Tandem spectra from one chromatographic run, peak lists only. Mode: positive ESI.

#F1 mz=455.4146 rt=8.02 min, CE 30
132.987 870
163.945 935
201.231 894
248.199 999
360.403 928

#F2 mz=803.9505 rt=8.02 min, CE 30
86.096 30
184.073 999

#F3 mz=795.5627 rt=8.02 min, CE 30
86.097 131
122.164 113
130.018 125
149.067 126
184.073 999
185.076 221

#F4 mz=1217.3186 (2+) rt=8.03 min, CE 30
184.073 999
259.512 59
298.777 59
502.331 128
524.315 153
525.325 77
631.420 59
643.472 256
717.366 63
767.462 144
804.554 143
826.541 175
827.544 82
1169.761 71

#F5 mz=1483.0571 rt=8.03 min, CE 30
184.073 999
185.076 51
361.949 25
429.926 22
545.328 23
650.932 23
716.518 39
724.370 21
1347.966 28
1446.798 25

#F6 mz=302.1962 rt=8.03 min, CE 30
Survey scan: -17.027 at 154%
73.010 999

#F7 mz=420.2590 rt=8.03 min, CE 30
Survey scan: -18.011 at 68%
72.325 754
76.240 794
102.177 810
104.855 813
119.698 768
170.431 765
173.202 771
229.654 999

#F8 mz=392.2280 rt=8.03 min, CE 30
57.070 252
85.092 156
149.023 999
150.027 466
386.031 148

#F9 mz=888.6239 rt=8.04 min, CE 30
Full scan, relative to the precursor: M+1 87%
93.255 152
99.773 120
184.073 999
197.360 114
234.497 126
258.732 121

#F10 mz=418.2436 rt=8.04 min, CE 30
62.895 927
65.840 999
180.657 835
193.206 887
204.857 847
317.543 968
350.493 861

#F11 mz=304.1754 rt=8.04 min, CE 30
71.742 802
103.392 907
117.657 863
211.024 927
244.524 999
296.128 925

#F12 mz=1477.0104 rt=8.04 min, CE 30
184.073 999
518.196 424
593.770 413
888.685 532
1325.474 468

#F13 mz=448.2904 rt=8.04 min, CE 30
51.949 909
55.404 944
62.472 823
64.638 794
85.714 806
104.176 955
161.009 999

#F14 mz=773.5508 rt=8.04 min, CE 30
102.374 502
108.372 533
111.152 539
184.073 999

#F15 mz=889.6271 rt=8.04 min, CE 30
104.934 282
106.065 306
184.074 999
193.051 322
228.222 258
322.130 288
633.142 278

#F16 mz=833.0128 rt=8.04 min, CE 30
124.999 23
184.073 999
185.077 246
186.078 91

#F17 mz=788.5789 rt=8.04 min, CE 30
86.096 219
123.117 22
146.982 540
184.073 166
202.109 34
285.183 29
299.256 69
487.223 30
583.473 108
605.454 999
606.456 126
729.446 335
730.450 47

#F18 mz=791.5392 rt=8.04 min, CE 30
86.096 41
125.000 21
146.982 31
170.057 36
184.073 999
190.159 26
622.494 56

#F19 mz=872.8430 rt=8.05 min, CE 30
146.039 690
184.072 999
286.072 682
429.361 726
575.894 648
674.818 829

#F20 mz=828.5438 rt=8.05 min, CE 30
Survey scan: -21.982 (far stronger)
146.982 183
184.073 999
643.471 46
644.472 149
645.475 318
768.465 20
769.467 70
828.546 62

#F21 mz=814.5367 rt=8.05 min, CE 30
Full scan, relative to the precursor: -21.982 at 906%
86.096 138
123.966 56
146.982 90
184.073 999
192.797 53
524.318 119
631.467 96
650.887 59

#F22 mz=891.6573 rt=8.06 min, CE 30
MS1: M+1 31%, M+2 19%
97.349 251
100.396 278
165.757 298
165.773 403
172.107 248
184.073 999

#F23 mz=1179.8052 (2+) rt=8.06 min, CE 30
184.073 999
228.832 161
250.153 135
349.340 153
516.910 137
549.857 134
789.526 154
1911.870 145

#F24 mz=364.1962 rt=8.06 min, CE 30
64.773 953
75.392 857
102.801 940
149.554 835
185.536 830
216.479 905
262.688 999

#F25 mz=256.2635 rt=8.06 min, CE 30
52.263 216
81.822 217
102.194 201
156.125 239
163.545 212
227.574 228
243.114 222
256.264 999

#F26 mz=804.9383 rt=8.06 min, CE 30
86.096 34
184.073 999
185.076 35

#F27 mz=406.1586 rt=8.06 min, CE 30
54.935 999
85.045 791
110.970 865
391.399 839

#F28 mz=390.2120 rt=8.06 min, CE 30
56.874 282
57.070 360
124.978 336
130.629 268
149.024 999
204.685 331
290.447 317
352.464 321

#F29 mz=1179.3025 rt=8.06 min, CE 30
146.982 115
184.073 999
314.007 82
330.355 92
524.318 140
605.449 180
643.468 131
662.263 92
729.451 113
788.526 130
990.272 105

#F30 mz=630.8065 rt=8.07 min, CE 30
69.367 982
123.117 986
172.747 904
217.285 999

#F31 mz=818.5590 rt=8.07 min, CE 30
129.368 128
178.595 123
184.073 999
185.077 252
241.661 127
347.459 135

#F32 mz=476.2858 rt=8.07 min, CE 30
65.949 999
72.077 950
110.989 848
152.979 841
326.983 984

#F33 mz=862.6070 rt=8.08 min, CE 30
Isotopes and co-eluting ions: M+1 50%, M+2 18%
184.073 999
804.553 53

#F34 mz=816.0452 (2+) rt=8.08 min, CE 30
184.073 999

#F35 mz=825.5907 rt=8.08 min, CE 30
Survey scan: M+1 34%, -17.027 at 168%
93.071 23
95.086 26
146.982 382
184.073 709
185.077 69
337.273 37
475.266 24
621.488 71
643.470 999
643.606 35
767.458 183

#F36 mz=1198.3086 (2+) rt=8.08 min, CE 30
184.073 999
238.052 68
524.313 207
605.450 150
643.465 207
788.530 82
804.540 76
826.533 133
1127.369 61

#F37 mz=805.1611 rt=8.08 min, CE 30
86.096 32
184.073 999
185.077 43

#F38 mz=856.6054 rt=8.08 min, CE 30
177.986 104
184.073 999
235.260 112
282.175 121

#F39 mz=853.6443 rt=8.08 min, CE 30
101.131 157
146.982 942
184.073 814
231.005 142
310.078 137
463.155 137
547.596 151
648.511 282
669.479 165
670.489 999
794.481 206

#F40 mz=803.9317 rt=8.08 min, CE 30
86.096 28
184.073 999

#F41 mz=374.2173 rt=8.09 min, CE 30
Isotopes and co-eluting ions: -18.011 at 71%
50.207 857
95.959 868
110.548 945
126.525 999
131.305 886
364.125 991

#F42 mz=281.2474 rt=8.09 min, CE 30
121.264 764
217.236 999
258.614 867
269.929 905

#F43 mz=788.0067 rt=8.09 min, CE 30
86.096 161
123.117 25
146.982 480
184.073 133
299.257 57
487.220 36
583.473 111
605.454 999
729.446 320

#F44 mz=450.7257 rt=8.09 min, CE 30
80.057 729
111.135 999
112.050 953
123.117 979

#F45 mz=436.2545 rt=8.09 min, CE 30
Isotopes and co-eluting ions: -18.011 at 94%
87.331 941
97.177 988
110.201 999
159.412 956

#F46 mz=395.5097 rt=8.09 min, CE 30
71.152 746
155.010 999
185.532 808
193.652 860

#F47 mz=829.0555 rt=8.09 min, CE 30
125.000 23
146.981 68
184.073 999
185.076 37
643.471 21
644.474 36
645.474 130
769.469 32

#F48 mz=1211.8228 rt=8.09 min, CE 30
184.073 999
239.740 189
246.804 189
286.916 222
425.986 210
643.486 214
646.186 189
827.032 236

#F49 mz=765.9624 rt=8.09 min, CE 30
86.096 25
184.073 999

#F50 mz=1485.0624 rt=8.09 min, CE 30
184.073 999
185.077 166
355.936 40

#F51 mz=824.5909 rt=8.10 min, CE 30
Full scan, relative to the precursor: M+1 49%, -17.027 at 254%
184.073 999
766.543 56

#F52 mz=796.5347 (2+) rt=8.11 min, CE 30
184.073 999
185.077 125
186.078 42
232.210 34
313.272 44
524.314 119
605.449 86
623.509 43
643.476 87
644.476 64
729.452 52
767.467 43
788.517 78
826.530 40

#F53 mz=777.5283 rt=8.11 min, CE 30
86.096 95
125.000 28
146.982 174
184.073 999
256.231 25
524.315 74
545.211 27
572.474 27
593.452 38
594.458 83
605.451 152
606.460 31
729.446 35
730.461 31

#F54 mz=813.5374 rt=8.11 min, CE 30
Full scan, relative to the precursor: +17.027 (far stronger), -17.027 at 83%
86.097 215
122.151 168
125.000 148
146.981 140
184.073 999
271.972 129
313.273 222
333.162 151
494.847 133
524.312 315
597.488 281
631.470 204
736.820 180
737.117 162

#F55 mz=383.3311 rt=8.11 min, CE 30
66.522 291
147.340 322
173.264 338
383.330 999

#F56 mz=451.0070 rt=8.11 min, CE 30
54.152 958
61.379 975
132.563 999
184.927 927

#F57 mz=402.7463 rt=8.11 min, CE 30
61.551 476
69.238 522
73.671 559
129.733 536
168.685 499
177.875 501
189.722 519
341.179 999

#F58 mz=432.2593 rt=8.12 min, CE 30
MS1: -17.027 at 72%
101.932 999
202.464 946
222.012 896

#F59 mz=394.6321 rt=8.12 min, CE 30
52.000 721
65.264 957
94.426 752
96.069 858
131.034 999
167.658 774
283.545 790

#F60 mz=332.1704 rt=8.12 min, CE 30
61.496 999
66.190 877
68.064 776
97.751 990
137.561 879
167.173 992
310.860 941

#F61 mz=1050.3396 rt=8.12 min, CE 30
123.117 999
184.168 606
187.014 502
202.107 566
216.123 803
239.906 466
284.185 797
285.182 742
285.287 514

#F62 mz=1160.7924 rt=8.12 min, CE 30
146.982 130
184.073 999
308.021 63
464.313 104
524.314 97
538.726 66
605.455 236
606.461 70
729.453 83
788.519 115

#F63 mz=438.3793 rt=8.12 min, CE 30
52.432 641
62.308 587
89.060 999
120.613 636
129.823 589
133.086 828
266.392 643

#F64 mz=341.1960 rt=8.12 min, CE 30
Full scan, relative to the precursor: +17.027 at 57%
73.161 999
125.126 884

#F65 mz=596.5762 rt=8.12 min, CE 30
68.043 647
68.832 603
86.553 693
202.108 999
212.401 674
219.383 628
264.672 585
274.118 711

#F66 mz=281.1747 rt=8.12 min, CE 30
50.201 755
68.433 804
83.038 831
102.268 761
131.658 750
152.424 801
233.166 999

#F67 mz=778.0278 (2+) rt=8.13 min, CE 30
184.073 999
524.317 25
594.462 91
595.466 26
605.457 70
606.459 22
718.446 55
729.448 30
788.523 41
789.521 26

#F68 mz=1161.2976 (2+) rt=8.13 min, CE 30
184.073 999
369.550 74
396.725 77
459.600 84
605.453 169
606.451 118
719.808 90
729.449 145
766.543 163
788.521 184
789.523 130
2275.124 97

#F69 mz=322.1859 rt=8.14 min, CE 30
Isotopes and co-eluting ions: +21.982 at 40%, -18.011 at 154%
64.338 757
67.562 736
118.287 999
123.463 746
272.453 874

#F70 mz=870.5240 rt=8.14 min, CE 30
120.024 251
146.982 582
184.074 999
605.456 946
729.455 689
788.524 595

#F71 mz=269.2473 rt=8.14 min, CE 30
56.161 881
100.582 833
101.060 999
125.224 830
166.139 797

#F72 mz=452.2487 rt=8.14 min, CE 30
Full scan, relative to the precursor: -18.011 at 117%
58.047 946
101.083 863
138.137 885
390.939 999

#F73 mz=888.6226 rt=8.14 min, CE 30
163.068 126
184.073 999
251.092 129
368.800 125
473.967 128
528.432 135

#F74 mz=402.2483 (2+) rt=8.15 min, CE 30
91.349 596
104.287 553
131.884 567
143.140 597
146.621 660
324.186 676
341.182 999
434.270 618

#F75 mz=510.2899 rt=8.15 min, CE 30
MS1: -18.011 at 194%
205.852 999
248.753 875
437.339 951

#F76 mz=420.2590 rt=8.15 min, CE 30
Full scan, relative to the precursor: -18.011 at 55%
58.965 858
61.058 796
151.986 925
333.295 999

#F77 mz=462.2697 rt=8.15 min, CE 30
52.863 665
77.159 740
112.364 774
178.572 726
417.480 802
446.057 999

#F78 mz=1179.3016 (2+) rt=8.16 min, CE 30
184.073 999
200.179 197
230.742 201
260.315 178
372.542 164
410.685 176
414.307 183
547.578 205
603.496 194
605.453 190
606.458 189
699.142 178
1111.601 188

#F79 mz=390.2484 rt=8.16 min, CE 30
71.085 196
149.023 999
167.034 117
370.720 129

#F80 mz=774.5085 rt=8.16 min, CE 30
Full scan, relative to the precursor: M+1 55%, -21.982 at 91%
91.054 179
184.073 999
303.263 172
633.494 439

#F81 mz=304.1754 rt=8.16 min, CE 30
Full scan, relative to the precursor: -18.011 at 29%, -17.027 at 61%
72.380 955
84.166 933
95.810 948
225.741 999

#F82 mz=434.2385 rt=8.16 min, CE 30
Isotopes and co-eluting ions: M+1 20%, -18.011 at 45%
54.036 805
82.202 873
132.520 790
199.409 937
243.047 831
370.825 999

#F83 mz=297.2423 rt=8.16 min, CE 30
62.074 999
80.752 883
81.809 908
84.370 827
134.106 849

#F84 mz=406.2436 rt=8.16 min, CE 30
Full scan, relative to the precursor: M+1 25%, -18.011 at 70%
53.632 999
110.205 928

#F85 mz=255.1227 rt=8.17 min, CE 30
63.031 716
88.944 733
109.103 775
112.910 737
123.081 999

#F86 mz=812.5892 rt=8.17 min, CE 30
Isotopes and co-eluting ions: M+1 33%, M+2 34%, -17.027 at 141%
85.947 38
88.460 28
92.272 29
94.217 31
184.073 999
196.608 27
356.280 26

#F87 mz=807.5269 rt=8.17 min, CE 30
86.096 53
125.000 28
184.073 999
185.077 276
186.078 161

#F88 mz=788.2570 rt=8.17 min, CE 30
86.096 201
95.085 29
119.085 24
146.982 537
184.074 90
299.258 60
487.220 30
583.473 110
605.454 999
646.491 30
729.447 341

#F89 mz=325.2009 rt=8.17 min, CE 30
64.736 906
168.115 999
220.436 958
243.315 822
267.121 947

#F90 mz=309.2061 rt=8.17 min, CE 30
52.850 922
61.360 902
69.967 999
80.164 919
98.734 963

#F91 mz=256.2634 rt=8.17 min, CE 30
55.032 147
70.321 147
75.415 161
97.579 133
155.174 142
215.560 134
256.263 999

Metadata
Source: Caenorhabditis elegans
Instrument: Thermo Orbitrap ID-X Tribrid
Study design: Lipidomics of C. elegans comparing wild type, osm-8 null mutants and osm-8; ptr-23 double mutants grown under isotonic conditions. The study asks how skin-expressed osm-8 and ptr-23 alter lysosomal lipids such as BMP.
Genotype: wild type
Method: positive mode lipidomics, C18
Time: day 1 adult
Material: whole worms (day 1 adults)
Medium: NGM plates with OP50, 51 mM NaCl
Study: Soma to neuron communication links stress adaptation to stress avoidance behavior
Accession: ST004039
